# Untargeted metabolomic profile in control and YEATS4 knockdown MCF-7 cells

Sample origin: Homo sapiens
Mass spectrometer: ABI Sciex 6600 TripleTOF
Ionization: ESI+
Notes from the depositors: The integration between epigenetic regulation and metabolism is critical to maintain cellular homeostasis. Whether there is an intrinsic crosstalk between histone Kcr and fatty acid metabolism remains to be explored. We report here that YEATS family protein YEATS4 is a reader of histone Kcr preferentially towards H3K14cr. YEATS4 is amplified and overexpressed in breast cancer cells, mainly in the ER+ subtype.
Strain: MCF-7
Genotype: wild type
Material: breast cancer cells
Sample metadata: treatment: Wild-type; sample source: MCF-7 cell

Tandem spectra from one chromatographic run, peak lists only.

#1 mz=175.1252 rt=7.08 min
m/z,height (%)
60.0565,6
70.0677,100

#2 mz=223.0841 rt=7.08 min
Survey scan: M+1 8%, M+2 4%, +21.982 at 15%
m/z,height (%)
88.0236,100
134.0318,19

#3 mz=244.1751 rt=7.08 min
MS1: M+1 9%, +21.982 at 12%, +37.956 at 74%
m/z,height (%)
56.0512,6
60.0466,6
70.0677,15
84.0841,44
88.0263,100
96.0437,6
134.0335,23

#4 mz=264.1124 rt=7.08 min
m/z,height (%)
42.0386,4
44.0504,4
55.0196,4
56.0554,4
59.0619,12
70.0700,8
84.0454,21
86.1000,8
88.0223,100
90.0405,8
97.0711,4
98.9983,4
101.0617,4
106.9067,4
111.0600,4
112.0411,12
114.0434,16
115.9937,4
126.0612,4
129.0690,8
130.0576,8
134.0318,55
136.0389,12
146.0313,8
154.0578,12
160.0457,16
164.0386,8
175.0701,8

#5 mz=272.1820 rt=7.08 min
m/z,height (%)
41.9084,5
60.0619,10
70.0665,100
71.0155,5
75.0274,10
83.9463,5
84.0790,5
86.0974,5
93.0701,5
98.0609,10
100.0752,5
104.1106,5
109.0300,5
110.0699,5
112.0887,25
115.0903,5
116.0739,10
123.0311,5
129.1042,5
130.0993,10
134.0270,10
140.0862,15
153.0721,10
165.9902,10
168.0133,10
175.1240,67
178.9874,10
255.1526,10

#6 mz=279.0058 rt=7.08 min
m/z,height (%)
57.0711,14
84.0828,5
145.9617,4
149.0287,100
201.0514,17

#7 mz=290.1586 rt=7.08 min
m/z,height (%)
57.0690,10
60.0575,10
70.0677,31
72.0866,21
79.0596,10
83.0614,10
84.0480,10
85.0391,10
88.0368,10
90.0579,21
110.0684,10
112.0932,21
113.0744,10
114.0764,10
115.0979,10
115.8726,10
116.0769,10
121.0299,10
123.0810,10
125.0942,10
126.0627,10
129.0674,10
149.0253,100
175.1277,31
183.9570,21
188.1416,21
254.0046,21
279.1061,31

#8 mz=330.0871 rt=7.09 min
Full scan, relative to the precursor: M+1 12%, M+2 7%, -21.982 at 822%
m/z,height (%)
70.0665,22
98.0247,11
150.0978,11
151.0531,5
152.0410,11
153.0686,5
154.0665,5
155.0625,5
161.1445,5
167.0529,5
168.1062,11
170.1203,5
175.1463,5
176.0272,5
184.0123,16
196.0867,11
201.0394,46
205.0646,16
237.0443,11
239.0673,11
255.0516,16
256.0356,11
273.0652,11
278.0811,11
285.0637,100
312.0772,50
313.0611,22
330.0834,59

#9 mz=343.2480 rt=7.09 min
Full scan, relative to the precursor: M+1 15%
m/z,height (%)
70.0665,5
72.0818,100
97.0296,7
98.0345,9
175.1240,5

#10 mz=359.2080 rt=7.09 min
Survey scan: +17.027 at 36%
m/z,height (%)
57.0595,20
70.0677,50
72.0842,40
84.0815,30
101.1140,20
120.9758,10
123.0545,30
124.0589,20
129.1057,30
130.0865,20
141.0960,10
143.0324,10
147.1185,40
157.0815,10
158.1048,10
164.0782,10
166.0626,10
167.0856,20
175.1296,20
196.1005,10
198.9823,10
226.1629,20
227.1468,20
231.1078,20
241.8874,20
244.1725,100
342.1203,20
343.2155,20

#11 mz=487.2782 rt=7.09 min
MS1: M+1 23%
m/z,height (%)
70.0653,4
84.0815,4
86.0987,3
112.0545,3
113.0759,3
123.0607,3
129.1042,27
190.0955,3
198.1387,3
212.1484,3
215.0506,3
226.1228,13
237.1460,4
243.1590,3
267.0697,4
326.2036,5
337.1475,4
354.1928,4
355.1641,4
358.1340,5
367.1313,4
372.1977,5
380.2089,3
386.0378,3
416.2403,10
457.2742,4
470.2698,7
487.2805,100

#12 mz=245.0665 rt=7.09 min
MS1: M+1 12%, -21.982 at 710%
m/z,height (%)
55.0113,17
68.0532,17
70.0713,34
71.0500,17
76.0266,17
80.0525,34
80.9414,17
84.0868,34
85.0289,17
87.0481,17
95.0301,17
102.8598,17
102.9710,17
112.0547,34
113.8695,34
114.0390,34
118.9136,17
125.0048,17
142.0359,100
156.0179,34
182.0333,34
184.0888,51
200.0446,34
223.8381,34
224.0442,34
226.0893,34
226.2816,34
226.9756,34

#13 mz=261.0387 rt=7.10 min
m/z,height (%)
48.9300,25
52.0757,25
53.9853,25
68.9278,25
69.0305,25
70.0678,75
72.9436,25
83.0475,25
84.0842,100
87.0586,50
98.9747,25
107.1002,25
110.9832,25
111.8971,25
115.9893,25
125.9730,25
127.9747,25
129.1043,25
130.0979,50
134.8354,25
137.0639,25
140.0082,25
141.1029,50
142.0426,25
144.0496,25
147.0812,25
148.0150,25
178.9445,50

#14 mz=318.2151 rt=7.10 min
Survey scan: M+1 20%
m/z,height (%)
52.0158,25
60.0827,50
61.0287,50
64.9544,25
69.0504,25
70.0678,50
78.0917,25
84.0829,100
85.0237,25
88.1174,25
94.0694,25
95.0575,25
102.0589,25
110.0745,50
111.0454,25
122.9455,25
129.0644,25
130.0915,50
137.0770,25
140.8576,25
141.1146,25
144.1288,25
148.0885,50
171.0824,100
189.1687,50
190.1054,50
231.1252,50
241.1277,50

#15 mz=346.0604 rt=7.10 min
m/z,height (%)
49.9448,5
70.0666,11
73.0865,5
75.0458,11
84.0829,11
98.9873,100
101.0732,11
129.1075,11
130.0514,11
136.0653,11
137.0688,5
139.0421,11
142.9519,21
149.1027,5
149.9379,5
157.0800,5
163.1437,5
170.0600,5
172.9865,5
174.9978,16
176.9946,11
178.0901,5
181.0505,5
184.9765,11
245.1159,11
248.1085,11
283.0153,11
310.0501,11

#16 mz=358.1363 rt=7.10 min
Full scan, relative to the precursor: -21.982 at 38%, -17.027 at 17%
m/z,height (%)
70.0690,30
76.0413,30
84.0481,50
123.0577,100
126.0093,20
129.1075,20
130.0482,50
142.0594,10
143.0376,40
147.1136,30
148.0629,10
153.0289,10
155.0382,20
183.0301,30
192.0247,20
212.0484,20
225.0930,20
226.1696,20
229.0446,20
238.0887,20
243.1024,50
244.1794,40
271.1369,20
306.1526,20
313.1163,20
314.1492,20
341.1103,20
358.1399,93

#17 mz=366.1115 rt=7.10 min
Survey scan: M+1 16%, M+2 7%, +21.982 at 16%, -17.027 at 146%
m/z,height (%)
74.0073,6
76.0401,20
84.0469,22
88.0251,6
116.0241,13
117.0056,13
130.0546,13
134.0288,100
137.0524,6
146.0298,6
174.0287,52
192.0442,9
200.0426,6
202.0253,16
217.0982,6
219.0511,48
220.0381,9
237.0641,16
291.0797,13
303.0670,6

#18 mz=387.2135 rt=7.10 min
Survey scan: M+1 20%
m/z,height (%)
60.0555,17
70.0654,52
76.0217,17
112.0874,35
115.9923,17
130.9328,17
134.0385,17
135.0313,17
136.0637,17
140.0914,17
157.1099,52
158.1015,17
161.1305,17
174.0269,52
175.1224,87
184.0812,17
188.1650,17
193.1461,17
194.1435,17
231.1167,52
253.1836,35
254.1707,87
255.1553,35
272.1769,69
290.1573,35
346.0415,35
370.1729,52
387.2183,100

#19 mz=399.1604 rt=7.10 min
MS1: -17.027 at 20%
m/z,height (%)
56.0555,9
69.0364,9
71.0867,9
97.0311,36
100.0795,13
102.0561,18
113.0342,4
117.1333,4
122.0744,4
126.0582,4
127.0732,4
130.0706,4
134.0337,4
136.0686,63
144.1761,4
145.0363,4
154.0633,4
174.8752,4
175.0536,4
199.0203,4
212.1958,4
227.1090,4
240.1271,4
243.2382,4
250.1048,100
272.1838,9
298.1013,13
340.9286,9

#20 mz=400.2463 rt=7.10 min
m/z,height (%)
70.0654,12
89.0327,8
97.0311,12
102.0589,8
112.0934,8
129.1043,8
136.0686,16
145.0634,8
147.0812,20
157.1152,12
226.1675,8
237.1463,8
244.1377,16
250.1048,8
251.1082,23
254.1730,27
255.1553,16
271.0096,8
272.1746,16
280.0018,8
282.0019,8
340.2128,8
355.0322,8
364.2214,8
366.2062,8
382.2372,8
383.2160,20
400.2436,100

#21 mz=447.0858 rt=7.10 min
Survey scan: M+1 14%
m/z,height (%)
71.0867,5
97.0339,8
112.0532,100
129.1075,5
175.1373,5
254.1662,8
290.1573,8
324.0653,8
332.1732,5
400.2492,5

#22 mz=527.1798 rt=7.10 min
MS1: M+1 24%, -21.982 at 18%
m/z,height (%)
101.0562,2
112.0517,7
155.0872,2
158.0608,2
162.1418,2
185.1658,2
213.0996,5
218.1181,2
219.1114,2
223.2812,2
226.0893,2
228.0991,2
250.1137,2
255.1171,2
263.7457,2
305.0789,2
305.2680,2
309.9165,2
315.1838,2
317.3156,2
321.0089,2
324.1463,2
326.0265,2
328.0240,2
347.1089,3
365.1339,3
396.0681,3
527.1797,100

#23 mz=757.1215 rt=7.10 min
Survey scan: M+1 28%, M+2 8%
m/z,height (%)
136.0653,14
183.2108,3
192.9118,3
204.1041,7
209.9926,3
215.2612,3
224.1389,3
226.9862,3
232.0898,7
250.1026,17
255.1418,3
306.3321,3
320.3772,3
330.3623,3
330.6765,3
345.6730,3
346.1513,3
347.0645,3
348.0837,18
410.0479,7
460.2308,7
508.0252,10
527.1894,17
604.0460,28
620.1300,7
622.0704,14
673.8280,7
757.1138,100

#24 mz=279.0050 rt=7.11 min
m/z,height (%)
57.0723,11
149.0291,100
201.0518,12

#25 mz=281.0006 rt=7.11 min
m/z,height (%)
57.0734,30
70.0643,10
84.0469,20
84.9486,10
86.1002,10
88.0423,10
97.0797,10
98.0514,10
104.8881,10
118.0860,10
121.0333,10
122.0435,10
130.0563,10
131.9140,10
133.9378,10
134.0630,20
134.9399,10
143.9873,20
147.9553,39
149.0256,100
151.0362,20
166.0774,20
179.9518,30
182.0524,20
193.9597,20
201.0499,30
222.0358,20
279.1091,20

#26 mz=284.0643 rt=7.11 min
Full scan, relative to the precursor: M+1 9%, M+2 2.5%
m/z,height (%)
65.0383,5
80.0513,7
81.0351,13
84.0456,26
98.0625,43
108.0463,54
109.0302,29
110.0761,7
122.9877,9
126.0583,100
136.0671,5
138.0612,7
150.0637,5
168.0684,17
206.0282,16

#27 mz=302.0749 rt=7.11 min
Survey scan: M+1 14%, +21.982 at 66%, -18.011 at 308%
m/z,height (%)
80.0500,4
81.0351,6
84.0456,24
98.0639,21
108.0478,34
109.0302,17
126.0567,100
138.0596,19
140.9978,7
144.0699,5
150.0551,12
168.0684,23
206.0282,41
244.0062,7
248.0423,5

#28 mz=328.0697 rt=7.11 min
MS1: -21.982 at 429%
m/z,height (%)
70.0690,50
97.0271,50
98.0597,50
98.9874,50
108.0507,75
123.0500,25
124.0435,50
126.0583,100
138.0579,100
140.1098,25
143.0394,25
144.0648,25
145.0635,25
148.0288,25
149.1011,25
150.0602,50
152.0344,50
166.0865,25
168.0702,75
170.0895,25
206.0242,75
231.1040,50
248.0401,50
254.0231,50
254.1575,50
264.1318,50
265.0347,50
310.0528,75

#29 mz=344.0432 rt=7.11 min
m/z,height (%)
44.0477,8
70.0643,8
72.0820,100
73.0853,16
84.0830,8
88.0370,8
97.0312,12
98.9874,34
129.1060,8
136.0687,8
175.1300,8
215.0222,8
280.1196,8
288.0810,8
299.0364,12
327.1010,12

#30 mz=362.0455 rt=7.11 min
m/z,height (%)
60.0435,33
70.0667,33
86.1002,67
119.0807,33
123.0656,33
129.0597,33
130.0611,33
136.0769,33
147.0831,100
150.0860,67
151.1053,33
152.0362,33
158.0998,33
162.1956,33
166.0648,33
167.0496,33
168.0665,67
168.8655,33
175.1319,33
182.9504,33
184.0718,33
191.0815,33
197.2421,67
200.9423,33
204.1404,67
221.1550,67
285.0002,67
327.0908,67

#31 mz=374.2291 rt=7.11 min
m/z,height (%)
46.0663,30
70.0631,30
84.0482,20
115.0921,30
116.0772,20
130.0515,20
136.0638,20
140.0882,30
148.0647,20
155.0926,30
172.1116,20
181.1074,40
182.0391,20
197.1078,40
209.1037,20
211.1205,20
215.1191,20
225.1417,30
228.0484,20
246.1689,20
254.1239,20
258.1205,20
272.1539,20
287.1562,30
317.1907,20
329.1656,30
339.1951,20
374.2266,100

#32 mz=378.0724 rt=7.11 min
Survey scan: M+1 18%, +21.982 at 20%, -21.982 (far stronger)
m/z,height (%)
55.9567,13
70.0702,13
86.0962,13
98.0263,13
120.0535,7
130.0547,13
132.0416,7
135.0869,13
138.8898,7
141.0646,7
145.9909,80
149.8709,7
151.0535,7
152.0431,7
153.0707,7
156.0514,7
179.1138,20
190.1347,13
192.0034,13
221.0651,81
231.0122,20
233.0630,13
240.0053,13
249.0260,100
278.0911,13
303.0403,20
315.0368,27
374.2212,13

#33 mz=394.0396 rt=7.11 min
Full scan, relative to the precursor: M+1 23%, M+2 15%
m/z,height (%)
100.0191,33
113.0657,33
123.0547,33
127.9191,33
136.0409,33
137.0508,33
139.0223,33
141.0813,33
142.9184,33
144.0143,33
145.9960,33
147.0848,33
161.9648,33
178.8732,33
182.0846,33
183.0151,67
183.1254,33
191.8457,33
199.0541,33
211.1042,33
219.0367,33
221.0568,33
236.9950,33
240.0031,33
249.0305,67
250.1295,33
265.0004,67
349.0154,100

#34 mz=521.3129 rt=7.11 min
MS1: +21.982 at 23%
m/z,height (%)
43.9377,10
60.0435,10
73.0457,10
77.0262,10
84.0869,10
86.1067,10
129.1092,21
144.0733,10
156.0883,10
177.0378,21
181.0507,10
182.1472,10
189.0896,21
212.7880,10
228.1779,10
243.0522,10
245.0611,10
257.2497,10
258.0483,10
277.0562,10
278.1004,10
285.6911,10
319.0707,10
325.9734,10
332.0967,10
343.0497,10
384.0834,21
521.3173,100

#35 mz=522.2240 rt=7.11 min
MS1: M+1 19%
m/z,height (%)
70.0702,13
85.0290,73
97.0326,13
110.0761,7
115.0393,7
127.0432,20
129.1092,7
131.0197,7
145.0517,100
158.0080,7
163.0648,84
189.0433,7
193.0682,7
197.0664,7
213.1284,7
223.0631,7
235.0712,7
236.1088,7
244.1072,7
247.1003,7
276.0629,13
278.0583,13
289.1147,7
292.0518,7
310.1939,7
316.1978,7
318.3556,7
325.1392,20

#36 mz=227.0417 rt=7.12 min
m/z,height (%)
41.9876,50
70.0701,100
72.0807,50
82.0031,50
83.0653,50
86.0648,50
91.0247,50
97.0560,50
100.0077,50
104.0676,50
108.9743,50
110.0774,100
111.0823,50
113.0027,50
123.0576,50
124.0073,50
125.1021,50
145.0125,50
152.0376,50
153.9533,50
155.0415,43
156.0827,100
164.0927,50
171.1153,50
173.2119,50
175.8036,50
198.8298,50
218.1864,50

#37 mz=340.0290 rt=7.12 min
m/z,height (%)
59.0608,21
70.0665,10
86.1026,21
104.1150,10
106.0338,10
106.9170,10
110.0729,10
113.0252,10
117.9072,10
118.8874,10
123.0576,100
125.0707,10
130.0593,10
131.0501,31
136.0603,52
148.0696,10
155.0870,31
156.0915,31
158.0307,21
178.9499,31
181.0655,42
182.0692,73
199.0816,31
229.0912,21
230.0814,21
256.0965,21
257.1096,31
262.9472,31

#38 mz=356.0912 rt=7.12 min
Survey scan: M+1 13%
m/z,height (%)
56.0491,5
76.0425,100
84.0468,61
102.0588,6
124.0089,39
130.0529,50
173.0973,9
181.0352,55
190.0258,13
209.0302,11
211.0732,4
218.0142,12
227.0431,51
235.0471,10
281.0537,18
287.9135,5
293.0537,14
339.0677,11

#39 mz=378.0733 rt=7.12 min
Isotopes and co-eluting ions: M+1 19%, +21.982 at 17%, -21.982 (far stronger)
m/z,height (%)
70.0689,15
76.0400,30
84.0468,30
98.0262,23
110.0744,15
124.0152,23
130.0577,15
145.9940,100
152.0376,15
166.0790,15
167.0475,30
179.1154,15
181.0371,38
190.0181,23
199.0796,15
203.0471,15
209.0323,15
218.0163,15
221.0627,23
227.0431,30
231.0139,15
233.0691,23
249.0212,95
263.0453,15
278.0883,23
281.0561,15
293.0441,15
296.0929,15

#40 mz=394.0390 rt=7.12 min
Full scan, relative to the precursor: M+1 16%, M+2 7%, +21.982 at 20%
m/z,height (%)
74.0060,33
78.9722,33
100.0935,33
101.0815,33
105.0578,33
110.9757,67
113.0685,33
129.0946,33
130.0465,33
136.0816,33
138.9409,33
145.9601,33
147.0794,67
154.8788,33
161.9645,33
165.0446,33
168.0025,33
177.0393,33
213.1322,33
221.0209,33
224.0945,33
237.0292,33
243.9728,33
264.9862,100
295.0346,67
331.0085,67
349.0174,100
394.0425,100

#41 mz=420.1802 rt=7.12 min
m/z,height (%)
41.9540,4
71.0878,9
72.0890,4
85.8733,9
97.0324,9
98.0234,4
104.1121,69
123.0608,4
125.0015,9
130.0882,9
137.1559,4
149.0185,4
184.0829,9
222.2260,4
254.9777,4
258.1178,100
277.8938,4
299.0845,4
305.1523,4
316.9524,4
379.0563,9
389.4751,4
391.1299,4
396.1992,4
416.9375,4
420.1808,13

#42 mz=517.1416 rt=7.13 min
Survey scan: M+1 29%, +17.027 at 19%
m/z,height (%)
72.0842,5
104.1107,5
134.0466,5
135.0475,5
136.0668,97
143.0072,5
170.0635,41
182.0919,11
186.0828,5
204.0959,5
216.1568,5
217.0876,5
231.0161,5
236.1754,5
248.1725,5
249.1387,5
258.1178,5
259.0648,5
260.2106,5
269.0210,5
271.1528,5
287.1581,5
314.1888,16
320.1128,5
339.1971,5
348.0781,100
359.2042,5
370.1402,11

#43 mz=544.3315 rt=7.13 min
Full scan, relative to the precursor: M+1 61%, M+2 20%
m/z,height (%)
70.0642,15
75.0676,15
92.8737,15
129.1074,74
136.0652,15
153.1487,15
155.9581,15
156.0757,15
159.0712,15
173.0880,15
187.1156,15
196.0789,30
202.1770,15
212.0973,15
217.9623,15
218.1470,30
223.0816,30
229.1295,15
238.1318,15
256.1572,30
270.0755,15
283.1380,15
297.2039,44
299.1939,30
386.2479,74
430.0616,30
526.3181,30
544.3248,100

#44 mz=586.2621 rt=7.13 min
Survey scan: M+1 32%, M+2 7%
m/z,height (%)
180.0910,100

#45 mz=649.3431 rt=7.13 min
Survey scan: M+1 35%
m/z,height (%)
67.9303,6
71.0108,6
110.9668,6
142.1480,6
180.0967,45
191.1492,6
270.2256,6
284.1794,6
295.1650,6
315.9299,6
324.0372,6
345.1477,6
348.0781,12
392.2118,6
411.2151,6
412.0734,6
415.3378,6
446.3117,6
503.2371,6
536.2790,6
547.7468,12
551.3542,12
586.3303,12
589.7792,6
591.6168,6
602.2610,6
613.5535,6
649.3346,100

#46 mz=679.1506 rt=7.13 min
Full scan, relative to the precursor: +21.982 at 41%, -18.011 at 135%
m/z,height (%)
94.1116,20
97.0338,20
123.0623,60
126.0612,20
162.9408,20
191.0734,20
219.0862,20
232.0875,20
235.0816,20
247.1109,60
249.0256,20
262.7490,20
276.2422,20
277.7813,20
295.9406,20
324.0651,60
325.0601,20
348.0938,40
378.0746,100
415.0543,60
428.0675,40
522.0707,60
539.0815,60
540.0870,60
610.3204,40
649.3382,60
661.1268,40
662.1208,40

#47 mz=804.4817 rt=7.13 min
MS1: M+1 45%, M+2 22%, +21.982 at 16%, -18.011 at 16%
m/z,height (%)
122.0200,3
134.8238,3
143.1081,3
184.0581,3
191.1492,3
259.1258,3
267.3065,3
281.1456,3
292.1642,3
301.1150,3
314.7894,3
378.0609,3
394.0230,3
436.9643,3
448.0919,3
451.2061,3
467.7804,3
478.8791,3
483.2283,3
497.9044,3
508.7758,3
529.3240,3
570.9958,3
582.0469,3
597.9713,3
786.4839,7
787.4853,7
804.4791,100

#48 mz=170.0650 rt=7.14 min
m/z,height (%)
56.0502,5
70.0665,12
72.0830,100
81.0476,5
83.0628,21
96.0740,12
97.0795,5
109.0814,7
124.0918,41

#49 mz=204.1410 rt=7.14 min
m/z,height (%)
56.0533,11
57.0605,6
60.0467,8
68.0520,8
69.0351,6
70.0654,11
72.0806,35
80.0511,6
81.0336,11
83.0640,11
84.0816,100
85.0301,14
95.0588,6
96.0465,23
97.0352,8
98.0623,11
99.0529,6
108.0476,6
109.0315,11
112.0218,8
124.0903,14
125.0769,6
126.0596,8
131.9606,6
138.0610,8
144.0696,11

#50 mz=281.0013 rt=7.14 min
m/z,height (%)
58.0639,33
60.0456,33
64.8819,33
68.0473,33
70.0665,67
71.0617,33
72.0854,33
76.0878,33
85.0301,100
87.0847,33
95.0916,33
96.0382,33
98.1055,33
109.0784,33
135.9587,33
136.0668,67
138.0659,33
145.9380,33
147.9567,100
149.0236,100
150.0341,67
151.0411,67
152.0723,33
161.1036,33
167.0856,33
179.9496,100
193.9613,67
263.1911,67

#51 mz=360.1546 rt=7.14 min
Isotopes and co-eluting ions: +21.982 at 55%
m/z,height (%)
60.0554,20
70.0677,100
76.0424,20
84.0455,50
88.0421,20
102.0546,20
112.0903,20
115.0527,20
116.0755,50
130.0513,20
139.0618,10
147.0828,10
148.0679,10
153.0756,10
154.0631,10
155.0835,10
158.1137,20
167.0838,20
175.1260,30
185.1006,40
197.1035,20
199.0716,20
232.1474,20
244.1375,20
245.1200,50
283.0954,20
287.1437,20
304.1735,20
